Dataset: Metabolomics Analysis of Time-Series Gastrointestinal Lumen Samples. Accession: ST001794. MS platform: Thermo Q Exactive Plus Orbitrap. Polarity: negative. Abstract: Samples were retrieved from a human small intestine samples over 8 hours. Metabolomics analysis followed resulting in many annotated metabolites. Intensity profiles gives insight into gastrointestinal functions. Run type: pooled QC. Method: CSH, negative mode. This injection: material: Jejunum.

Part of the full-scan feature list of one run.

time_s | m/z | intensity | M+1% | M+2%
94 | 332.269 | 2.0e5 | - | -
94 | 417.239 | 1.7e5 | - | -
94 | 563.345 | 1.7e5 | - | -
94 | 396.929 | 1.6e5 | - | -
94 | 556.315 | 1.6e5 | - | -
94 | 145.090 | 1.5e5 | - | -
94 | 213.135 | 1.2e5 | - | -
94 | 579.173 | 1.5e5 | - | -
94 | 235.972 | 1.3e5 | - | -
94 | 582.340 | 1.2e5 | - | -
94 | 848.579 | 1.2e5 | - | -
94 | 393.240 | 1.2e5 | - | -
95 | 423.219 | 1.1e6 | 27 | 95
95 | 659.505 | 5.0e5 | 43 | -
95 | 427.210 | 4.5e5 | 32 | -
95 | 512.281 | 4.0e5 | 41 | -
95 | 655.470 | 4.0e5 | 67 | -
95 | 471.217 | 2.2e5 | - | -
95 | 411.214 | 2.6e5 | - | -
95 | 171.138 | 1.8e5 | - | -
95 | 199.169 | 1.4e5 | - | -
95 | 485.221 | 1.4e5 | - | -
96 | 283.242 | 7.6e5 | 22 | -
96 | 385.190 | 2.9e5 | - | -
96 | 491.237 | 1.8e5 | - | -
96 | 349.214 | 1.8e5 | - | -
96 | 677.453 | 1.6e5 | - | -
96 | 472.221 | 1.4e5 | - | -
96 | 426.218 | 3.0e5 | - | -
96 | 143.106 | 1.9e5 | - | -
97 | 394.331 | 1.4e5 | - | -
97 | 397.258 | 6.3e5 | 20 | -
97 | 212.051 | 2.4e5 | - | -
97 | 215.008 | 1.2e5 | - | -
97 | 606.376 | 1.1e5 | - | -
98 | 299.005 | 1.5e5 | - | -
98 | 396.929 | 1.8e5 | - | -
98 | 212.049 | 1.7e5 | - | -
98 | 336.909 | 1.5e5 | - | -
99 | 212.127 | 8.0e5 | - | -
99 | 311.167 | 2.4e5 | - | -
99 | 370.243 | 1.1e5 | - | -
99 | 436.281 | 4.6e5 | 16 | -
99 | 212.096 | 1.9e5 | - | -
99 | 435.273 | 1.2e5 | - | -
100 | 409.204 | 5.1e5 | 28 | -
100 | 395.219 | 1.8e5 | - | -
100 | 262.020 | 1.6e5 | - | -
100 | 197.047 | 1.2e5 | - | -
100 | 156.996 | 2.5e5 | - | -
100 | 487.181 | 1.6e5 | - | -
100 | 213.133 | 1.4e5 | - | -
100 | 381.008 | 1.1e5 | - | -
100 | 347.242 | 3.0e5 | - | -
100 | 339.210 | 2.7e5 | - | -
100 | 127.000 | 2.2e5 | - | -
100 | 246.980 | 1.6e5 | - | -
100 | 237.870 | 1.3e5 | - | -
101 | 427.181 | 6.4e5 | 24 | 22
101 | 417.222 | 4.3e5 | - | -
101 | 529.422 | 2.6e5 | - | -
101 | 555.461 | 2.6e5 | - | -
101 | 585.490 | 2.5e5 | 56 | -
101 | 254.146 | 1.5e5 | - | -
101 | 540.365 | 1.4e5 | - | -
101 | 223.019 | 1.3e5 | - | -
101 | 136.935 | 1.2e5 | - | -
101 | 299.221 | 1.1e5 | - | -
101 | 212.127 | 9.1e5 | - | -
101 | 489.276 | 8.3e5 | 25 | -
101 | 353.195 | 5.6e5 | - | -
101 | 155.945 | 3.6e5 | - | -
101 | 507.440 | 3.3e5 | 39 | -
101 | 341.268 | 3.3e5 | - | -
101 | 321.204 | 3.1e5 | - | -
101 | 569.363 | 2.8e5 | - | -
101 | 397.201 | 2.0e5 | - | -
101 | 311.175 | 1.7e5 | - | -
101 | 163.111 | 1.7e5 | - | -
102 | 493.208 | 1.3e5 | - | -
102 | 304.210 | 1.1e5 | - | -
102 | 116.971 | 1.4e5 | - | -
103 | 397.258 | 2.9e5 | - | -
103 | 387.229 | 1.1e6 | 27 | 30
103 | 210.930 | 6.0e5 | - | -
103 | 314.927 | 2.9e5 | - | -
103 | 279.232 | 2.8e5 | - | -
103 | 353.086 | 1.7e5 | - | -
103 | 141.981 | 1.1e5 | - | -
104 | 307.227 | 6.6e5 | - | -
104 | 288.908 | 2.8e5 | - | -
104 | 233.923 | 2.3e5 | - | -
104 | 374.893 | 1.8e5 | - | -
104 | 414.886 | 1.5e5 | - | -
104 | 213.136 | 1.1e5 | - | -
104 | 336.963 | 1.1e5 | - | -
104 | 286.911 | 5.2e5 | - | -
104 | 292.945 | 1.8e5 | - | -
104 | 116.927 | 1.4e5 | - | -
104 | 445.220 | 1.4e5 | - | -
104 | 606.376 | 1.4e5 | - | -
104 | 220.019 | 1.3e5 | - | -
104 | 265.147 | 1.2e5 | - | -
104 | 439.364 | 1.1e5 | - | -
105 | 301.216 | 9.8e5 | 24 | -
105 | 310.901 | 2.3e5 | - | -
105 | 469.264 | 1.9e5 | - | -
105 | 212.052 | 1.5e5 | - | -
105 | 331.266 | 9.3e5 | - | -
105 | 174.952 | 9.2e5 | - | -
105 | 137.026 | 5.1e5 | - | -
105 | 405.240 | 1.8e5 | - | -
105 | 209.933 | 1.4e5 | - | -
106 | 213.020 | 1.3e5 | - | -
106 | 261.133 | 1.3e5 | - | -
106 | 200.948 | 1.3e5 | - | -
106 | 544.316 | 1.2e5 | - | -
106 | 650.363 | 2.1e5 | - | -
106 | 337.214 | 1.8e5 | - | -
107 | 554.344 | 5.0e5 | 40 | -
107 | 358.250 | 3.9e5 | - | -
107 | 494.323 | 2.3e5 | - | -
107 | 370.243 | 1.8e5 | - | -
107 | 213.020 | 1.6e5 | - | -
107 | 157.085 | 1.6e5 | - | -
107 | 635.505 | 8.6e5 | 50 | -
107 | 382.294 | 5.6e5 | - | -
107 | 447.217 | 4.3e5 | - | -
107 | 325.213 | 3.2e5 | - | -
107 | 407.216 | 1.2e5 | - | -
108 | 466.292 | 5.7e5 | - | -
108 | 387.214 | 5.0e5 | - | -
108 | 461.220 | 3.0e5 | - | -
108 | 711.456 | 2.3e5 | - | -
108 | 463.326 | 1.3e5 | - | -
108 | 361.190 | 7.9e5 | - | -
108 | 369.239 | 6.2e5 | - | -
108 | 467.237 | 5.6e5 | - | -
108 | 371.219 | 5.5e5 | 20 | -
108 | 313.216 | 2.9e5 | - | -
108 | 259.242 | 2.5e5 | - | -
108 | 301.782 | 1.2e5 | - | -
108 | 488.282 | 4.8e5 | - | -
108 | 479.192 | 4.2e5 | - | -
108 | 368.245 | 3.2e5 | - | -
108 | 212.092 | 2.9e5 | - | -
108 | 198.058 | 2.3e5 | - | -
108 | 363.187 | 2.1e5 | - | -
109 | 505.373 | 1.1e5 | - | -
109 | 419.255 | 3.0e5 | - | -
109 | 462.297 | 2.2e5 | - | -
110 | 135.034 | 1.8e5 | - | -
110 | 373.258 | 1.4e5 | - | -
111 | 363.229 | 6.6e5 | 20 | 31
111 | 314.927 | 2.9e5 | - | -
111 | 212.051 | 1.9e5 | - | -
111 | 246.980 | 1.1e5 | - | -
111 | 292.945 | 1.5e5 | - | -
111 | 299.005 | 1.3e5 | - | -
112 | 577.357 | 7.9e5 | 41 | -
112 | 553.313 | 7.6e5 | 29 | 41
112 | 286.911 | 5.3e5 | - | -
112 | 292.890 | 2.8e5 | - | -
112 | 288.908 | 2.3e5 | - | -
112 | 233.923 | 2.1e5 | - | -
112 | 353.087 | 2.0e5 | - | -
112 | 517.336 | 1.6e5 | - | -
112 | 262.020 | 1.5e5 | - | -
112 | 212.099 | 1.3e5 | - | -
112 | 414.886 | 1.3e5 | - | -
112 | 200.948 | 1.2e5 | - | -
112 | 220.019 | 1.1e5 | - | -
112 | 210.930 | 5.5e5 | - | -
112 | 202.944 | 2.4e5 | - | -
112 | 283.263 | 2.2e5 | - | -
112 | 143.106 | 1.5e5 | - | -
112 | 374.893 | 1.5e5 | - | -
112 | 209.933 | 1.4e5 | - | -
112 | 332.269 | 1.3e5 | - | -
112 | 370.867 | 1.2e5 | - | -
113 | 116.971 | 1.7e5 | - | -
113 | 202.986 | 1.5e5 | - | -
113 | 144.973 | 1.1e5 | - | -
113 | 215.003 | 3.4e5 | - | -
113 | 323.219 | 3.0e5 | - | -
113 | 339.199 | 1.5e5 | - | -
113 | 178.944 | 1.2e5 | - | -
113 | 235.972 | 1.2e5 | - | -
113 | 156.996 | 2.2e5 | - | -
113 | 211.227 | 2.0e5 | - | -
113 | 213.133 | 1.6e5 | - | -
113 | 236.970 | 1.6e5 | - | -
114 | 454.199 | 4.1e5 | - | -
114 | 337.190 | 9.9e5 | - | -
114 | 657.438 | 3.8e5 | - | -
115 | 437.220 | 8.5e5 | - | -
115 | 214.079 | 8.3e5 | - | -
115 | 345.240 | 5.3e5 | - | -
115 | 325.237 | 9.1e5 | - | -
115 | 139.868 | 3.3e5 | - | -
115 | 664.460 | 3.1e5 | - | -
115 | 315.208 | 9.8e5 | - | -
115 | 280.519 | 9.6e5 | - | -
115 | 464.281 | 8.9e5 | - | -
115 | 612.508 | 7.1e5 | - | -
115 | 417.266 | 3.8e5 | - | -
115 | 455.192 | 3.5e5 | - | -
116 | 304.211 | 1.1e6 | - | -
116 | 663.456 | 9.1e5 | - | -
116 | 343.244 | 5.8e5 | - | -
117 | 375.273 | 4.9e5 | - | -
118 | 212.089 | 5.9e5 | - | -
118 | 363.229 | 5.0e5 | - | -
118 | 253.216 | 2.3e5 | - | -
119 | 212.926 | 2.4e5 | - | -
119 | 218.005 | 1.5e5 | - | -
120 | 210.930 | 5.9e5 | - | -
120 | 461.289 | 4.7e5 | 37 | -
120 | 437.244 | 3.8e5 | - | -
120 | 411.250 | 3.3e5 | - | -
120 | 124.967 | 1.8e5 | - | -
120 | 425.235 | 1.8e5 | - | -
120 | 503.212 | 1.6e5 | - | -
120 | 226.089 | 1.2e5 | - | -
120 | 582.376 | 6.0e5 | 29 | -
120 | 137.026 | 4.9e5 | - | -
120 | 240.869 | 1.2e5 | - | -
120 | 227.200 | 1.2e5 | - | -
120 | 370.867 | 1.2e5 | - | -
121 | 577.357 | 2.4e5 | 39 | -
121 | 327.289 | 1.2e5 | - | -
121 | 553.313 | 2.9e5 | - | -
121 | 437.289 | 2.5e5 | - | -
121 | 209.933 | 1.7e5 | - | -
122 | 233.923 | 2.2e5 | - | -
122 | 353.086 | 1.5e5 | - | -
122 | 171.137 | 1.4e5 | - | -
122 | 413.245 | 1.4e5 | - | -
122 | 286.911 | 5.8e5 | - | -
122 | 288.908 | 2.8e5 | - | -
122 | 325.273 | 2.6e5 | - | -
122 | 335.076 | 1.8e5 | - | -
122 | 175.952 | 1.1e5 | - | -
122 | 135.034 | 2.0e5 | - | -
122 | 292.945 | 1.9e5 | - | -
122 | 480.308 | 1.8e5 | - | -
122 | 116.971 | 1.6e5 | - | -
122 | 143.106 | 1.5e5 | - | -
122 | 213.018 | 1.3e5 | - | -
122 | 178.944 | 1.2e5 | - | -
123 | 212.128 | 9.6e5 | - | -
123 | 351.229 | 1.4e5 | - | -
124 | 375.274 | 7.4e5 | 30 | -
124 | 276.942 | 1.3e5 | - | -
124 | 135.034 | 1.8e5 | - | -
124 | 211.226 | 1.7e5 | - | -
124 | 434.931 | 1.1e5 | - | -
125 | 139.005 | 3.9e5 | - | -
125 | 202.986 | 1.6e5 | - | -
125 | 349.235 | 6.7e5 | 23 | -
125 | 142.019 | 2.7e5 | - | -
125 | 396.274 | 2.5e5 | - | -
125 | 419.277 | 1.7e5 | - | -
125 | 336.963 | 1.5e5 | - | -
125 | 215.081 | 1.3e5 | - | -
125 | 367.211 | 1.3e5 | - | -
125 | 633.508 | 1.2e5 | - | -
125 | 412.894 | 1.1e5 | - | -
125 | 363.219 | 5.5e5 | 14 | 97
125 | 621.508 | 5.2e5 | 49 | -
125 | 377.271 | 2.9e5 | - | -
125 | 414.886 | 1.5e5 | - | -
125 | 220.019 | 1.5e5 | - | -
125 | 418.911 | 1.2e5 | - | -
126 | 370.243 | 1.7e5 | - | -
126 | 441.197 | 1.5e5 | - | -
126 | 336.908 | 1.3e5 | - | -
126 | 352.928 | 1.2e5 | - | -
126 | 279.240 | 1.1e5 | - | -
127 | 301.216 | 6.3e5 | - | -
127 | 156.942 | 3.0e5 | - | -
127 | 314.927 | 3.5e5 | - | -
127 | 374.893 | 1.8e5 | - | -
127 | 246.980 | 1.3e5 | - | -
127 | 358.945 | 1.2e5 | - | -
127 | 213.135 | 1.3e5 | - | -
127 | 434.860 | 1.2e5 | - | -
128 | 310.901 | 2.7e5 | - | -
128 | 288.908 | 2.5e5 | - | -
128 | 396.929 | 1.8e5 | - | -
128 | 212.099 | 1.8e5 | - | -
128 | 174.952 | 9.2e5 | - | -
128 | 116.971 | 1.7e5 | - | -
129 | 286.911 | 6.2e5 | - | -
129 | 292.890 | 3.6e5 | - | -
129 | 212.134 | 7.9e5 | - | -
129 | 234.920 | 3.2e5 | - | -
129 | 202.944 | 2.4e5 | - | -
129 | 211.226 | 1.8e5 | - | -
129 | 445.220 | 1.7e5 | - | -
129 | 226.090 | 1.1e5 | - | -
130 | 212.058 | 5.3e5 | - | -
130 | 173.956 | 5.3e5 | 21 | -
130 | 232.978 | 4.7e5 | - | -
130 | 155.945 | 3.5e5 | - | -
130 | 409.243 | 1.1e5 | - | -
130 | 215.003 | 4.0e5 | - | -
130 | 184.042 | 3.6e5 | - | -
130 | 212.051 | 2.1e5 | - | -
130 | 262.020 | 2.0e5 | - | -
130 | 479.276 | 1.7e5 | - | -
130 | 331.266 | 1.1e6 | 22 | -
130 | 561.377 | 1.0e6 | 30 | -
130 | 327.289 | 9.7e5 | 31 | -
130 | 369.239 | 8.1e5 | 18 | -
130 | 664.379 | 6.4e5 | 38 | -
130 | 508.339 | 5.9e5 | 24 | -
130 | 377.271 | 4.2e5 | - | -
130 | 368.246 | 4.2e5 | - | -
130 | 558.330 | 3.2e5 | - | -
130 | 469.264 | 2.9e5 | - | -
130 | 142.977 | 2.8e5 | - | -
130 | 419.255 | 2.6e5 | - | -
130 | 145.594 | 2.4e5 | - | -
130 | 584.355 | 2.4e5 | - | -
130 | 650.363 | 2.2e5 | - | -
130 | 166.031 | 2.0e5 | - | -
130 | 666.358 | 2.0e5 | - | -
130 | 114.935 | 1.5e5 | - | -
130 | 433.333 | 1.4e5 | - | -
130 | 519.269 | 1.4e5 | - | -
130 | 123.900 | 1.3e5 | - | -
130 | 740.365 | 1.3e5 | - | -
130 | 746.383 | 1.1e5 | - | -
131 | 139.005 | 4.8e5 | - | -
131 | 212.055 | 3.6e5 | - | -
131 | 565.360 | 2.4e5 | - | -
131 | 163.111 | 1.8e5 | - | -
131 | 201.024 | 1.4e5 | - | -
131 | 477.248 | 1.2e5 | - | -
131 | 215.009 | 1.1e5 | - | -
131 | 157.122 | 3.2e5 | - | -
131 | 419.277 | 2.2e5 | - | -
131 | 210.058 | 1.7e5 | - | -
131 | 393.283 | 1.7e5 | - | -
131 | 297.152 | 1.3e5 | - | -
132 | 212.127 | 1.0e6 | 15 | -
132 | 375.273 | 2.3e5 | - | -
132 | 505.373 | 2.1e5 | - | -
132 | 393.294 | 1.5e5 | - | -
132 | 396.274 | 3.0e5 | - | -
132 | 358.150 | 2.6e5 | - | -
132 | 212.096 | 1.9e5 | - | -
133 | 659.524 | 9.6e5 | 48 | -
133 | 234.974 | 3.9e5 | - | -
133 | 405.226 | 3.8e5 | - | -
133 | 637.521 | 3.2e5 | 66 | -
133 | 127.000 | 2.8e5 | - | -
133 | 171.101 | 2.8e5 | - | -
133 | 463.293 | 2.2e5 | - | -
133 | 490.298 | 2.0e5 | - | -
133 | 298.129 | 1.8e5 | - | -
133 | 487.337 | 1.6e5 | - | -
133 | 479.212 | 7.8e5 | 29 | 22
133 | 406.321 | 4.0e5 | 39 | -
133 | 311.167 | 2.4e5 | - | -
133 | 373.234 | 1.6e5 | - | -
134 | 562.311 | 2.9e5 | 21 | -
134 | 341.224 | 1.6e5 | - | -
134 | 304.208 | 1.6e5 | - | -
134 | 363.206 | 1.3e5 | - | -
134 | 212.092 | 3.4e5 | - | -
134 | 382.276 | 2.0e5 | - | -
135 | 292.890 | 2.8e5 | - | -
135 | 299.005 | 1.7e5 | - | -
135 | 197.047 | 1.3e5 | - | -
135 | 377.245 | 3.0e5 | - | -
135 | 236.970 | 1.6e5 | - | -
135 | 370.867 | 1.2e5 | - | -
135 | 401.289 | 6.1e5 | 29 | -
135 | 212.926 | 2.8e5 | - | -
135 | 233.923 | 2.4e5 | - | -
135 | 335.076 | 1.7e5 | - | -
135 | 144.973 | 1.4e5 | - | -
135 | 341.268 | 1.1e5 | - | -
136 | 158.974 | 7.0e5 | - | -
136 | 310.901 | 2.8e5 | - | -
136 | 286.911 | 6.0e5 | - | -
136 | 210.930 | 6.0e5 | - | -
136 | 234.920 | 3.4e5 | - | -
136 | 288.908 | 3.1e5 | - | -
136 | 292.945 | 1.9e5 | - | -
136 | 445.220 | 1.8e5 | - | -
136 | 116.971 | 1.7e5 | - | -
136 | 223.019 | 1.6e5 | - | -
136 | 209.933 | 1.4e5 | - | -
136 | 246.980 | 1.1e5 | - | -
137 | 262.020 | 1.7e5 | - | -
137 | 282.251 | 1.2e5 | - | -
137 | 202.944 | 2.4e5 | - | -
